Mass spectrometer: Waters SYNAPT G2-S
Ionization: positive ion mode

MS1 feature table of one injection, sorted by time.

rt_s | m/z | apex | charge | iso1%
83 | 397.162 | 5.0e2 | - | -
83 | 254.101 | 4.9e2 | - | -
83 | 481.050 | 4.6e2 | - | -
83 | 425.099 | 4.5e2 | - | -
83 | 237.135 | 4.1e2 | - | -
83 | 460.099 | 4.0e2 | - | -
83 | 192.111 | 3.8e2 | - | -
83 | 449.102 | 3.6e2 | - | -
83 | 126.066 | 3.6e2 | - | -
84 | 511.037 | 9.8e2 | - | -
84 | 292.059 | 9.7e2 | - | -
84 | 485.046 | 8.9e2 | - | -
84 | 197.102 | 8.4e2 | - | -
84 | 337.034 | 8.0e2 | - | -
84 | 473.081 | 6.3e2 | - | -
84 | 155.118 | 5.8e2 | - | -
84 | 493.016 | 5.7e2 | - | -
84 | 371.072 | 5.6e2 | - | -
84 | 497.044 | 5.6e2 | - | -
84 | 105.070 | 5.4e2 | - | -
84 | 455.062 | 5.3e2 | - | -
84 | 351.103 | 4.9e2 | - | -
84 | 229.998 | 4.4e2 | - | -
84 | 238.105 | 4.1e2 | - | -
84 | 386.122 | 3.9e2 | - | -
85 | 300.083 | 1.3e3 | - | -
85 | 367.078 | 1.1e3 | - | -
85 | 281.089 | 1.1e3 | - | -
85 | 417.130 | 1.1e3 | - | -
85 | 264.120 | 1.0e3 | - | -
85 | 515.006 | 1.0e3 | - | -
85 | 530.982 | 8.0e2 | - | -
85 | 513.018 | 6.3e2 | - | -
85 | 153.102 | 6.2e2 | - | -
85 | 172.096 | 5.8e2 | - | -
85 | 495.065 | 5.8e2 | - | -
85 | 499.035 | 5.7e2 | - | -
85 | 455.059 | 5.5e2 | - | -
85 | 285.974 | 5.4e2 | - | -
85 | 330.012 | 5.0e2 | - | -
85 | 528.993 | 5.0e2 | - | -
85 | 304.092 | 4.9e2 | - | -
85 | 232.036 | 4.4e2 | - | -
85 | 270.094 | 4.3e2 | - | -
85 | 331.060 | 4.0e2 | - | -
85 | 224.058 | 3.8e2 | - | -
85 | 491.062 | 3.7e2 | - | -
85 | 150.065 | 3.6e2 | - | -
85 | 126.054 | 3.6e2 | - | -
86 | 254.018 | 1.6e3 | - | -
86 | 284.090 | 1.3e3 | - | -
86 | 201.159 | 9.7e2 | - | -
86 | 180.088 | 8.8e2 | - | -
86 | 270.076 | 8.5e2 | - | -
86 | 309.002 | 8.3e2 | - | -
86 | 134.071 | 7.4e2 | - | -
86 | 194.077 | 6.7e2 | - | -
86 | 425.155 | 6.4e2 | - | -
86 | 493.050 | 6.3e2 | - | -
86 | 469.071 | 6.1e2 | - | -
86 | 447.089 | 5.9e2 | - | -
86 | 320.065 | 5.6e2 | - | -
86 | 271.040 | 5.5e2 | - | -
86 | 455.087 | 5.4e2 | - | -
86 | 413.119 | 4.8e2 | - | -
86 | 507.036 | 4.7e2 | - | -
86 | 544.969 | 4.6e2 | - | -
86 | 273.093 | 4.6e2 | - | -
86 | 198.019 | 4.3e2 | - | -
86 | 308.147 | 4.2e2 | - | -
86 | 457.106 | 4.1e2 | - | -
86 | 335.122 | 4.0e2 | - | -
86 | 200.091 | 3.5e2 | - | -
87 | 268.004 | 1.6e3 | - | -
87 | 155.081 | 1.3e3 | - | -
87 | 238.045 | 1.1e3 | - | -
87 | 265.115 | 9.2e2 | - | -
87 | 210.075 | 7.8e2 | - | -
87 | 268.093 | 7.7e2 | - | -
87 | 123.078 | 7.0e2 | - | -
87 | 248.149 | 6.3e2 | - | -
87 | 495.061 | 6.1e2 | - | -
87 | 194.080 | 5.9e2 | - | -
87 | 499.028 | 4.2e2 | - | -
87 | 249.110 | 4.1e2 | - | -
87 | 288.086 | 4.1e2 | - | -
87 | 239.102 | 4.0e2 | - | -
87 | 290.075 | 3.5e2 | - | -
87 | 782.140 | 3.4e2 | - | -
88 | 266.136 | 1.6e3 | 1 | 21
88 | 166.121 | 1.5e3 | - | -
88 | 248.125 | 1.0e3 | - | -
88 | 259.095 | 7.7e2 | - | -
88 | 326.377 | 6.1e2 | - | -
88 | 295.150 | 6.0e2 | - | -
88 | 195.075 | 5.4e2 | - | -
88 | 311.109 | 4.3e2 | - | -
88 | 158.092 | 4.1e2 | - | -
88 | 355.098 | 3.9e2 | - | -
88 | 148.075 | 3.6e2 | - | -
88 | 125.096 | 3.5e2 | - | -
89 | 166.122 | 1.5e3 | - | -
89 | 255.073 | 1.1e3 | - | -
89 | 159.007 | 1.0e3 | - | -
89 | 226.179 | 9.6e2 | - | -
89 | 287.145 | 9.5e2 | - | -
89 | 230.138 | 9.0e2 | - | -
89 | 257.112 | 8.4e2 | - | -
89 | 200.103 | 7.9e2 | - | -
89 | 137.060 | 6.6e2 | - | -
89 | 409.164 | 5.0e2 | - | -
89 | 163.074 | 4.9e2 | - | -
89 | 308.086 | 4.8e2 | - | -
89 | 269.302 | 4.8e2 | - | -
89 | 134.027 | 4.7e2 | - | -
89 | 128.081 | 4.1e2 | - | -
89 | 263.097 | 4.1e2 | - | -
89 | 127.086 | 3.8e2 | - | -
89 | 412.141 | 3.7e2 | - | -
89 | 174.091 | 3.7e2 | - | -
89 | 192.101 | 3.6e2 | - | -
90 | 170.092 | 1.2e3 | - | -
90 | 316.210 | 1.2e3 | - | -
90 | 208.169 | 1.0e3 | - | -
90 | 188.073 | 8.2e2 | - | -
90 | 226.143 | 8.1e2 | - | -
90 | 209.153 | 7.0e2 | - | -
90 | 537.163 | 6.5e2 | - | -
90 | 351.105 | 6.4e2 | - | -
90 | 133.043 | 6.4e2 | - | -
90 | 389.395 | 5.4e2 | - | -
90 | 124.087 | 5.0e2 | - | -
90 | 570.594 | 4.8e2 | - | -
90 | 224.126 | 4.6e2 | - | -
90 | 275.104 | 4.6e2 | - | -
90 | 186.112 | 3.6e2 | - | -
91 | 244.117 | 1.6e3 | - | -
91 | 388.392 | 1.2e3 | - | -
91 | 127.039 | 1.1e3 | - | -
91 | 233.091 | 7.6e2 | - | -
91 | 373.239 | 5.2e2 | - | -
91 | 239.138 | 4.9e2 | - | -
91 | 528.510 | 4.8e2 | - | -
91 | 402.408 | 4.8e2 | - | -
91 | 174.057 | 3.6e2 | - | -
92 | 230.076 | 1.3e3 | - | -
92 | 190.085 | 8.8e2 | - | -
92 | 143.030 | 4.6e2 | - | -
92 | 195.123 | 4.2e2 | - | -
92 | 429.086 | 4.0e2 | - | -
92 | 200.127 | 3.8e2 | - | -
93 | 135.091 | 1.2e3 | - | -
93 | 281.050 | 9.1e2 | - | -
93 | 705.129 | 7.0e2 | - | -
93 | 706.129 | 6.1e2 | 1 | 58
93 | 516.538 | 5.3e2 | - | -
93 | 148.039 | 3.9e2 | - | -
93 | 182.190 | 3.8e2 | - | -
94 | 487.504 | 1.4e3 | - | -
94 | 291.044 | 7.5e2 | - | -
94 | 251.101 | 6.7e2 | - | -
94 | 140.053 | 5.9e2 | - | -
94 | 140.001 | 4.3e2 | - | -
95 | 305.302 | 1.5e3 | - | -
95 | 355.068 | 6.2e2 | - | -
95 | 170.117 | 5.0e2 | - | -
95 | 374.255 | 3.8e2 | - | -
95 | 366.407 | 3.4e2 | - | -
96 | 222.019 | 1.5e3 | 1 | 20
96 | 762.214 | 5.0e2 | - | -
96 | 781.152 | 4.7e2 | - | -
96 | 167.070 | 3.9e2 | - | -
96 | 423.198 | 3.7e2 | - | -
97 | 409.180 | 7.1e2 | - | -
97 | 489.100 | 4.3e2 | - | -
99 | 289.046 | 1.3e3 | - | -
99 | 538.162 | 5.6e2 | - | -
99 | 206.045 | 5.0e2 | - | -
99 | 280.089 | 4.4e2 | - | -
99 | 614.178 | 4.1e2 | - | -
99 | 200.164 | 4.0e2 | - | -
100 | 761.216 | 1.2e3 | 1 | 55
100 | 536.162 | 1.2e3 | - | -
100 | 148.112 | 1.0e3 | - | -
101 | 280.092 | 5.3e2 | - | -
102 | 445.111 | 5.3e2 | - | -
103 | 150.091 | 6.3e2 | - | -
103 | 177.123 | 4.3e2 | - | -
104 | 835.239 | 8.6e2 | - | -
104 | 184.132 | 5.2e2 | - | -
104 | 463.109 | 3.7e2 | - | -
104 | 208.063 | 3.5e2 | - | -
105 | 212.034 | 5.1e2 | - | -
105 | 781.143 | 3.8e2 | - | -
105 | 447.138 | 3.7e2 | - | -
105 | 260.008 | 3.6e2 | - | -
106 | 779.150 | 5.1e2 | - | -
106 | 688.192 | 5.1e2 | 1 | 36
106 | 176.128 | 4.6e2 | - | -
106 | 313.069 | 3.8e2 | - | -
106 | 441.043 | 3.5e2 | - | -
107 | 293.027 | 5.6e2 | - | -
107 | 389.397 | 3.4e2 | - | -
108 | 687.198 | 1.1e3 | - | -
108 | 169.133 | 7.0e2 | - | -
108 | 180.149 | 5.7e2 | - | -
108 | 249.107 | 4.5e2 | - | -
108 | 283.104 | 4.4e2 | - | -
108 | 126.091 | 3.8e2 | - | -
109 | 308.105 | 7.5e2 | - | -
109 | 152.106 | 6.6e2 | - | -
110 | 152.021 | 1.4e3 | - | -
110 | 224.028 | 1.2e3 | - | -
112 | 188.073 | 1.0e3 | - | -
112 | 437.163 | 7.0e2 | - | -
112 | 592.125 | 4.3e2 | 1 | 29
113 | 240.002 | 1.2e3 | - | -
113 | 255.976 | 9.6e2 | - | -
113 | 151.074 | 5.4e2 | - | -
113 | 696.082 | 4.0e2 | - | -
115 | 497.043 | 6.3e2 | - | -
116 | 104.107 | 8.7e2 | - | -
116 | 213.122 | 4.7e2 | - | -
117 | 142.086 | 1.4e3 | 1 | 13
117 | 331.070 | 4.9e2 | - | -
118 | 115.062 | 6.5e2 | - | -
118 | 532.190 | 5.1e2 | - | -
118 | 419.050 | 4.6e2 | - | -
119 | 128.106 | 1.2e3 | - | -
119 | 496.046 | 7.5e2 | - | -
119 | 481.069 | 5.8e2 | - | -
119 | 265.079 | 5.5e2 | - | -
122 | 459.081 | 5.5e2 | 1 | 48
123 | 183.112 | 1.2e3 | - | -
123 | 336.065 | 6.1e2 | - | -
123 | 371.166 | 5.0e2 | - | -
123 | 377.099 | 4.0e2 | - | -
124 | 366.153 | 1.7e3 | - | -
124 | 150.091 | 6.7e2 | - | -
124 | 218.011 | 6.2e2 | - | -
124 | 198.043 | 4.8e2 | - | -
124 | 150.051 | 4.6e2 | - | -
124 | 244.034 | 4.5e2 | - | -
124 | 415.035 | 4.3e2 | - | -
125 | 437.161 | 1.5e3 | - | -
125 | 133.064 | 1.1e3 | - | -
125 | 129.102 | 9.9e2 | - | -
125 | 320.095 | 9.1e2 | - | -
125 | 141.102 | 8.7e2 | - | -
125 | 397.066 | 6.5e2 | - | -
125 | 216.122 | 5.4e2 | - | -
125 | 374.252 | 5.0e2 | - | -
125 | 350.084 | 4.0e2 | - | -
125 | 372.236 | 3.8e2 | - | -
125 | 339.121 | 3.7e2 | - | -
126 | 118.065 | 1.5e3 | - | -
126 | 124.050 | 1.3e3 | - | -
126 | 151.097 | 1.0e3 | - | -
126 | 280.091 | 9.0e2 | - | -
126 | 149.060 | 7.6e2 | - | -
126 | 154.072 | 5.7e2 | - | -
126 | 204.061 | 4.1e2 | - | -
126 | 254.078 | 3.7e2 | - | -
127 | 612.180 | 1.7e3 | - | -
127 | 463.095 | 1.6e3 | 1 | 42
127 | 238.104 | 1.3e3 | - | -
127 | 244.104 | 1.1e3 | - | -
127 | 185.070 | 1.1e3 | - | -
127 | 296.063 | 9.8e2 | - | -
127 | 246.133 | 9.2e2 | 1 | 18
127 | 297.057 | 8.2e2 | - | -
127 | 227.138 | 7.3e2 | - | -
127 | 167.055 | 6.7e2 | - | -
127 | 264.037 | 6.3e2 | - | -
127 | 248.088 | 5.4e2 | - | -
127 | 281.088 | 5.1e2 | - | -
127 | 194.153 | 4.5e2 | - | -
127 | 285.112 | 4.4e2 | - | -
127 | 216.100 | 4.3e2 | - | -
127 | 265.155 | 4.2e2 | - | -
127 | 156.083 | 3.7e2 | - | -
127 | 196.094 | 3.5e2 | - | -
128 | 187.122 | 1.5e3 | - | -
128 | 308.103 | 1.5e3 | - | -
128 | 482.354 | 8.6e2 | - | -
128 | 255.074 | 6.7e2 | - | -
128 | 134.059 | 6.1e2 | - | -
128 | 208.096 | 5.7e2 | - | -
128 | 537.165 | 5.4e2 | - | -
128 | 309.047 | 5.1e2 | - | -
128 | 403.075 | 4.1e2 | - | -
128 | 402.098 | 4.0e2 | - | -
128 | 202.048 | 4.0e2 | - | -
128 | 429.086 | 3.8e2 | - | -
128 | 261.096 | 3.8e2 | - | -
128 | 255.100 | 3.7e2 | - | -
129 | 419.132 | 1.2e3 | - | -
129 | 482.360 | 7.5e2 | - | -
129 | 267.101 | 7.4e2 | - | -
129 | 105.033 | 5.6e2 | - | -
129 | 313.031 | 5.2e2 | - | -
129 | 283.110 | 5.0e2 | - | -
129 | 203.034 | 4.4e2 | - | -
129 | 252.121 | 3.6e2 | - | -
131 | 259.078 | 1.5e3 | - | -
131 | 118.122 | 1.4e3 | - | -
131 | 123.043 | 1.4e3 | - | -
131 | 835.234 | 1.3e3 | - | -
131 | 172.039 | 1.2e3 | - | -
131 | 167.056 | 9.3e2 | - | -
131 | 300.216 | 8.9e2 | - | -
131 | 309.109 | 8.2e2 | - | -
131 | 376.055 | 7.9e2 | - | -
131 | 439.169 | 7.5e2 | - | -
131 | 270.094 | 6.6e2 | - | -
131 | 316.211 | 6.5e2 | - | -
131 | 208.094 | 6.5e2 | - | -
131 | 341.016 | 6.1e2 | - | -
131 | 367.156 | 5.6e2 | - | -
131 | 100.075 | 5.1e2 | - | -
131 | 293.073 | 5.1e2 | - | -
131 | 285.109 | 4.8e2 | - | -
131 | 223.143 | 4.1e2 | - | -
131 | 163.042 | 3.9e2 | - | -
132 | 107.049 | 8.7e2 | - | -
132 | 162.054 | 8.4e2 | - | -
132 | 384.114 | 8.2e2 | - | -
132 | 181.060 | 8.0e2 | - | -
132 | 487.060 | 7.6e2 | - | -
132 | 248.062 | 7.4e2 | - | -
132 | 471.087 | 6.7e2 | - | -
132 | 204.068 | 6.5e2 | - | -
132 | 365.101 | 5.6e2 | - | -
132 | 215.102 | 5.5e2 | - | -
132 | 209.152 | 3.8e2 | - | -
132 | 333.049 | 3.7e2 | - | -
132 | 163.086 | 3.5e2 | - | -
133 | 169.133 | 1.3e3 | - | -
133 | 355.068 | 8.5e2 | - | -
133 | 449.105 | 8.0e2 | 1 | 26
133 | 281.050 | 7.5e2 | - | -
133 | 537.161 | 5.2e2 | - | -
133 | 162.112 | 5.1e2 | - | -
133 | 420.134 | 3.9e2 | - | -
134 | 170.092 | 9.5e2 | - | -
134 | 202.105 | 5.0e2 | - | -
134 | 497.118 | 4.5e2 | - | -
134 | 837.228 | 4.1e2 | - | -
134 | 190.143 | 3.7e2 | - | -
134 | 615.124 | 3.6e2 | - | -
135 | 137.045 | 1.1e3 | - | -
135 | 120.044 | 5.7e2 | - | -
135 | 179.081 | 4.3e2 | - | -
135 | 275.051 | 3.9e2 | - | -
136 | 226.082 | 1.3e3 | 1 | 19
136 | 707.127 | 5.6e2 | - | -
136 | 301.139 | 5.4e2 | - | -
136 | 190.122 | 5.1e2 | - | -
136 | 178.087 | 3.9e2 | - | -
137 | 190.061 | 8.2e2 | - | -
137 | 174.148 | 7.5e2 | - | -
137 | 208.071 | 7.0e2 | - | -
137 | 781.148 | 6.8e2 | - | -
137 | 103.054 | 6.0e2 | - | -
137 | 538.161 | 4.0e2 | - | -
138 | 126.066 | 1.7e3 | - | -
138 | 139.050 | 1.5e3 | - | -
138 | 762.219 | 1.0e3 | - | -
138 | 116.107 | 7.6e2 | - | -
138 | 131.049 | 7.1e2 | - | -
138 | 182.081 | 5.8e2 | - | -
138 | 232.153 | 4.9e2 | - | -
138 | 165.055 | 4.2e2 | - | -
138 | 228.061 | 4.0e2 | - | -
138 | 185.092 | 3.9e2 | - | -
138 | 110.034 | 3.8e2 | - | -
138 | 170.128 | 3.7e2 | - | -
138 | 186.058 | 3.6e2 | - | -
139 | 613.179 | 7.5e2 | 1 | 51
139 | 151.122 | 4.8e2 | - | -
139 | 313.029 | 4.6e2 | - | -
139 | 199.180 | 4.0e2 | - | -
140 | 165.101 | 8.4e2 | - | -
140 | 180.137 | 3.8e2 | - | -
141 | 355.040 | 1.5e3 | - | -
141 | 138.091 | 5.0e2 | - | -
141 | 423.197 | 4.5e2 | - | -
141 | 146.118 | 4.2e2 | - | -
141 | 248.112 | 4.0e2 | - | -
142 | 268.299 | 1.4e3 | - | -
142 | 218.138 | 7.6e2 | - | -
142 | 186.075 | 5.4e2 | - | -
142 | 243.943 | 4.4e2 | - | -
144 | 180.087 | 1.3e3 | - | -
144 | 271.091 | 9.8e2 | - | -
144 | 239.138 | 5.1e2 | - | -
144 | 763.216 | 4.3e2 | - | -
144 | 161.136 | 3.8e2 | - | -
144 | 246.169 | 3.7e2 | - | -
144 | 266.139 | 3.6e2 | - | -
